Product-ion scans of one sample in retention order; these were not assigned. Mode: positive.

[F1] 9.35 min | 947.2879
strong (>30%): 947.286 926.762 914.775 615.497
medium (5-30%): 909.756 897.752 891.720 653.489 629.502 627.469 617.511 613.482 603.527 601.515 577.516 575.498
weak (<5%): 613.517 599.490 595.470 59.063

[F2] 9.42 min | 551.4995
strong (>30%): 551.501 535.376
medium (5-30%): 197.081
weak (<5%): 517.365 509.359 503.346 239.235

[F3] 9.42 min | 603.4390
strong (>30%): 603.437 551.501
medium (5-30%): 535.375 197.080
weak (<5%): 585.424 571.412 551.406 509.362 265.253 237.112

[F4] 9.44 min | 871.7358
strong (>30%): 871.729
medium (5-30%): 864.750 615.495 591.496 589.479 577.516 575.501 551.503
weak (<5%): 868.975 853.729 847.730 617.509 599.499 597.486 593.510 587.464 567.437 565.482 549.489 545.456 543.441 519.440 279.230 277.215

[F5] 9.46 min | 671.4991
strong (>30%): 671.501 659.501 591.496 197.081
medium (5-30%): 591.436 523.378
weak (<5%): 669.379 639.480 627.472 607.462 455.306 237.112

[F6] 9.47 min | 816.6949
strong (>30%): 816.697
medium (5-30%): 812.653 799.668 795.624 197.080
weak (<5%): 777.613 758.568 627.525 626.525 601.508 600.504 599.494 577.506 576.503 575.492 574.490 573.482 571.463 549.480 545.448 544.446 543.433 542.429 521.448 519.434 518.425 517.418 516.410 495.429 494.429 493.422 469.414 468.413 467.411 237.112 184.073

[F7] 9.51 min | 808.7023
strong (>30%): 808.693 802.692 551.501
medium (5-30%): 793.693 793.627 743.609 605.550 601.518 577.515 575.503 573.485 549.487 523.473 522.520 505.423 184.073
weak (<5%): 785.662 779.681 599.501 579.532 561.489 557.454 545.455 540.535 531.435 529.423 507.437 503.405

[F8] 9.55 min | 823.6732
strong (>30%): 823.674 805.698
medium (5-30%): 601.517 573.482 519.437 493.421 491.406
weak (<5%): 805.552 578.518 547.465

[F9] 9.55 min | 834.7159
strong (>30%): 834.713 823.677 577.516 575.501
medium (5-30%): 817.688 805.697 603.533 549.484
weak (<5%): 601.516 561.450 523.471 493.423

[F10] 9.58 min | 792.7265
strong (>30%): 775.668 603.522 602.520 577.508 575.492 519.432 495.430 494.427 493.418 492.411 491.408
medium (5-30%): 757.655 651.533 601.517 579.525 576.505 574.489 573.484 549.474 548.475 547.463 546.456 545.453 521.445 520.444 518.425 517.423 497.443 496.443 263.235
weak (<5%): 790.187 631.555 605.540 551.491 523.461 522.459

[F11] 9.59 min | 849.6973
strong (>30%): 849.693 841.705
medium (5-30%): 824.683 593.505 576.504 575.501 574.487 568.442 567.438 544.441 522.456 521.453 520.444 519.438
weak (<5%): 831.689 624.505 602.517 600.507 599.506 592.501 573.483 570.459 569.455 552.503 543.436 542.425

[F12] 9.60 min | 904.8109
strong (>30%): 878.726 605.512 591.518
medium (5-30%): 887.764 887.717 866.716 861.746 861.691 631.528 621.486 619.522 617.510 607.528 607.468 604.533 603.522 599.502 589.516 585.484 583.469 577.501 575.501 573.483 571.471 565.516 559.471 533.455
weak (<5%): 822.659 796.647 623.498 609.485 601.512 597.487 581.459 578.520 569.458

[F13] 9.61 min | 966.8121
strong (>30%): 957.817 949.726 647.500 621.485
medium (5-30%): 963.692 671.501 669.484 667.526 645.484 337.273
weak (<5%): 931.767 921.746 665.508 653.547 651.531 623.501 619.527 617.510 603.533 385.273 335.257 311.236 267.210 201.164

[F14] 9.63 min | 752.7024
strong (>30%): 595.470 577.516 479.408 453.392
medium (5-30%): 605.550 591.531 569.453 563.502 549.484 545.454 535.470 519.439 507.439 495.440 493.424 481.423 467.408 465.390 451.377
weak (<5%): 619.559 551.502 537.487 523.469 517.424 509.459 437.361

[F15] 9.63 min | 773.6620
strong (>30%): 773.660 752.674 577.515 479.409 453.392
medium (5-30%): 595.468 591.535 563.503 495.439 493.424 465.393 451.376
weak (<5%): 605.549 545.454 517.426 507.435 481.423 467.412

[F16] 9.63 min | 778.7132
strong (>30%): 773.658 752.671 603.533 589.515 575.500 561.485 547.469 533.454 519.438 507.438 505.422 481.422 479.408
medium (5-30%): 761.660 743.624 617.550 577.514 563.501 549.484 535.471 522.521 521.454 493.423 491.406 477.391 453.396 263.236
weak (<5%): 776.225 523.468 495.442 465.391

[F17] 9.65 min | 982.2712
strong (>30%): 982.272 980.269 944.753
medium (5-30%): 979.802 897.683 871.674 599.496 598.485 503.107 429.088 355.069 299.061
weak (<5%): 927.721 896.728 895.729 647.495 597.483 505.106 504.106 431.085 430.088 359.028 356.069 341.019 281.050 221.084 59.064

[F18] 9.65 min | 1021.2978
strong (>30%): 982.269 981.810
medium (5-30%): 1021.298 980.276 944.745 897.690 429.085
weak (<5%): 982.660 979.811 944.777 896.734 602.585 355.073 299.063

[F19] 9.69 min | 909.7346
strong (>30%): 907.758 897.694
medium (5-30%): 907.678 892.707
weak (<5%): 822.665 59.064

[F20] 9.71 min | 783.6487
strong (>30%): 783.642 740.673 551.503 467.409
medium (5-30%): 523.470 495.438 184.073
weak (<5%): 439.380

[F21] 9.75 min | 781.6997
strong (>30%): 577.517 549.486 521.455 495.439 493.424 467.407
medium (5-30%): 766.693 523.471
weak (<5%): 605.555 465.391 265.252 239.235

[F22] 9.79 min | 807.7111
strong (>30%): 807.710 575.505 547.471 521.455 519.440 495.440 493.424
medium (5-30%): 603.532 549.487 263.238
weak (<5%): 577.518 491.411 239.238 211.206 183.174 59.063

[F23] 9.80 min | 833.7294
strong (>30%): 833.730 830.721
medium (5-30%): 573.483 571.471 561.484 559.468 535.469 533.455 59.064
weak (<5%): 813.691 606.546 601.517 599.501 585.489 575.502 557.453 547.469 545.453 531.440

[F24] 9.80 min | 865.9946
strong (>30%): 833.731
medium (5-30%): 830.722 606.543 578.521
weak (<5%): 605.542 573.484 533.457

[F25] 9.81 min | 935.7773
strong (>30%): 935.778
medium (5-30%): 930.757 899.708 59.064
weak (<5%): 932.818 918.735 913.728 609.485 585.486

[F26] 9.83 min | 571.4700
strong (>30%): 571.468 521.454 519.438

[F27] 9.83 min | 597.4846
strong (>30%): 597.485
medium (5-30%): 571.470 521.452 519.438
weak (<5%): 595.602 337.274 313.275 311.255 263.236 147.116

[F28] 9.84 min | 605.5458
strong (>30%): 605.546 599.501
medium (5-30%): 597.480

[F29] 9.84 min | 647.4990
strong (>30%): 647.500 605.546 599.498
medium (5-30%): 597.484

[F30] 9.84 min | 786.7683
strong (>30%): 786.768 647.498 605.544 599.497 184.072
medium (5-30%): 597.489 530.530 502.495 264.268

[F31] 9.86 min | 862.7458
strong (>30%): 859.747 551.501
medium (5-30%): 845.719 842.719 605.548 603.533 577.517 575.500
weak (<5%): 859.669 562.481 561.476

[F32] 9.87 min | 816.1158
strong (>30%): 754.687 481.421
medium (5-30%): 754.576 579.530 565.518 551.501 537.484 523.471 509.455 495.439 467.408 453.393 184.072

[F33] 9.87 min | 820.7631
strong (>30%): 803.700 603.523 577.507 576.505 575.492 574.489 549.477 548.474 547.463 546.458 524.474 523.463 522.459 521.450
medium (5-30%): 818.125 815.692 785.690 754.692 605.540 602.519 579.524 573.485 551.492 550.488 545.455 525.476 520.442 519.438 481.422
weak (<5%): 604.536 601.516 578.521 263.235 262.225 261.222

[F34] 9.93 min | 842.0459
strong (>30%): 801.691 780.703
medium (5-30%): 801.757 801.618 783.681 780.557 648.621 648.503 623.497 605.555 591.526 577.506 573.482 563.501 551.503 549.484 545.463 535.479 523.471 521.455 509.454 507.442 481.421 479.408 261.223 184.074
weak (<5%): 801.570 630.612 623.549 623.472 537.481 509.423 507.410 495.428 493.422

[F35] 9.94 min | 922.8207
strong (>30%): 905.746 625.508 624.504 603.524 602.519 601.508 600.504 599.501
medium (5-30%): 919.850 887.737 882.752 627.523 626.520 623.498 622.489 575.494 574.488 339.283 338.277 337.274 288.240 287.236 269.226
weak (<5%): 904.746 865.722 649.509 648.504 621.487 585.487 573.484 561.486 270.229 204.183 203.179

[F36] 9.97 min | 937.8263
strong (>30%): 920.763 623.502 621.485 601.517 599.502 59.064
medium (5-30%): 934.829 903.738 649.513 647.501 625.518 575.500 573.485 339.289 337.274
weak (<5%): 263.236

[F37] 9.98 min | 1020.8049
strong (>30%): 1020.793 968.767 961.792 623.501
medium (5-30%): 956.770 952.743 937.796 675.529
weak (<5%): 951.759 876.712 695.501 599.499

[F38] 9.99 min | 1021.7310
strong (>30%): 968.770 961.791 952.742
medium (5-30%): 1003.767 961.848 937.803 699.534 675.535 623.503 599.505 195.036
weak (<5%): 1021.741 965.689 961.688 952.802 951.739 876.718 695.497 671.502

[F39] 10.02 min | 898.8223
strong (>30%): 881.744 602.519 601.506 600.502 599.496
medium (5-30%): 880.744 863.736 603.522 598.488 597.485
weak (<5%): 895.926 337.272 263.237 261.222

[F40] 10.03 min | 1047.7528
strong (>30%): 913.724
medium (5-30%): 911.775 195.035
weak (<5%): 896.734 601.510

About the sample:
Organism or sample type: Rattus norvegicus
Preparation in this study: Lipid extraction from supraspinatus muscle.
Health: rotator cuff tear
Setting: left shoulder
Material: supraspinatus muscle
Time: 60 days after surgery
Title: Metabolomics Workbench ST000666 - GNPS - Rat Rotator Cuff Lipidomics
